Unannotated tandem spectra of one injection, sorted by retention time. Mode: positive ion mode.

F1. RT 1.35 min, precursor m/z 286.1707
#m/e|norm. int. %
286.1712|100
244.9747|15
268.1610|11
226.9643|6

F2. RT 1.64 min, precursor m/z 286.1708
#m/e|norm. int. %
286.1708|100
244.9744|18
268.1605|15
254.0901|13
151.0388|10
226.0940|10
145.1189|7
104.1071|7
168.1387|7
56.9929|6
226.9654|6
145.1421|6
137.8721|6
60.0387|5
57.9948|5

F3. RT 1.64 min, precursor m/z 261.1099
#m/e|norm. int. %
261.1093|100
84.9599|3
71.0619|3
136.8974|2
59.0048|2

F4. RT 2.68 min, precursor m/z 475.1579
#m/e|norm. int. %
475.1581|100
181.0495|13
151.0393|13
445.1467|13
86.0966|12
89.0598|12
167.0718|11
205.0472|11
98.9583|10
70.0657|9
372.2370|9
275.0792|9
149.0611|8
121.8712|8
67.0206|8
66.0034|7

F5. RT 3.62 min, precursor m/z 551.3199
#m/e|norm. int. %
551.3222|100
435.2344|15
89.0598|12
309.1677|10
83.0493|10
493.2730|10
93.0699|10
251.1254|9
307.1525|9
265.1409|8
335.1830|8
267.1570|8
107.0855|7
85.0399|6
195.1005|6
109.0648|6
351.2161|6
73.0288|6
59.0495|6
349.1983|5
533.3072|5
123.0416|5

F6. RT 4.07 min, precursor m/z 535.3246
#m/e|norm. int. %
535.3300|100
335.1827|14
419.2395|13
393.2238|10
379.2083|10
59.0498|9
81.0702|8
89.0600|8
191.1041|7
165.0902|7
107.0857|7
123.0808|7
123.0420|6
125.0961|6
319.1536|6
477.2842|6
95.0490|6
97.0651|6
193.1209|6
99.0442|6
95.0858|6
149.0959|5

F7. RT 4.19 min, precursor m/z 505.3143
#m/e|norm. int. %
505.3169|100
125.0961|26
107.0855|22
127.1117|20
81.0700|17
133.1018|16
109.1015|16
123.0807|15
121.1014|15
143.1063|15
137.0960|15
95.0855|14
163.1119|13
109.0648|13
71.0495|13
159.1170|13
147.1169|12
149.0960|12
149.0594|12
105.0702|12
145.1017|11
93.0701|11

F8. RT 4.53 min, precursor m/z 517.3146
#m/e|norm. int. %
517.3198|100
89.0598|12
291.1576|11
125.0960|10
81.0700|9
107.0855|9
317.1704|8
99.0440|8
109.1010|8
163.0751|7
121.1013|7
361.1984|7
149.0600|6
93.0701|6
459.2745|6
133.0866|6
499.3018|6
191.1050|5
119.0861|5
131.0859|5
266.7222|5
133.1014|4

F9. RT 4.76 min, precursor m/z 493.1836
#m/e|norm. int. %
493.1809|100
107.0855|16
125.0962|14
109.1011|14
81.0700|13
95.0857|13
121.1010|12
119.0854|12
93.0697|12
127.1116|12
147.1167|11
71.0496|10
133.1012|10
83.0857|9
159.1168|9
89.0598|9
111.0804|9
99.0807|8
123.0805|8
67.0545|8
163.1117|8
109.0649|8

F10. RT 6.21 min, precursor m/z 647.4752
#m/e|norm. int. %
647.4721|100
89.0597|13
100.0760|12
149.0600|6
349.0828|5
213.0818|5
229.2696|5
95.0859|4
157.8858|4
57.9852|3

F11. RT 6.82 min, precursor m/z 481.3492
#m/e|norm. int. %
57.0703|100
95.0856|73
173.8215|56
77.0093|54

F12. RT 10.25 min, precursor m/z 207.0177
#m/e|norm. int. %
115.9641|100
133.9746|44
184.0016|16
165.9910|9
156.9907|7
116.9719|6

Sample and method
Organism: Homo sapiens
Mass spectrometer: Q Exactive
Study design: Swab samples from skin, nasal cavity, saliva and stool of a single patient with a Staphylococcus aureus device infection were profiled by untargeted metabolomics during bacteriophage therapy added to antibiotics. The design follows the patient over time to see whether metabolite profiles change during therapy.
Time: day 2
Clinical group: Staphylococcus aureus device infection
Extract: ethanol-water (1:1)
Treatment: bacteriophage therapy with antibiotics
Material: skin swab
Method: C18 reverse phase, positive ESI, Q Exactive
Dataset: Bacteriophage
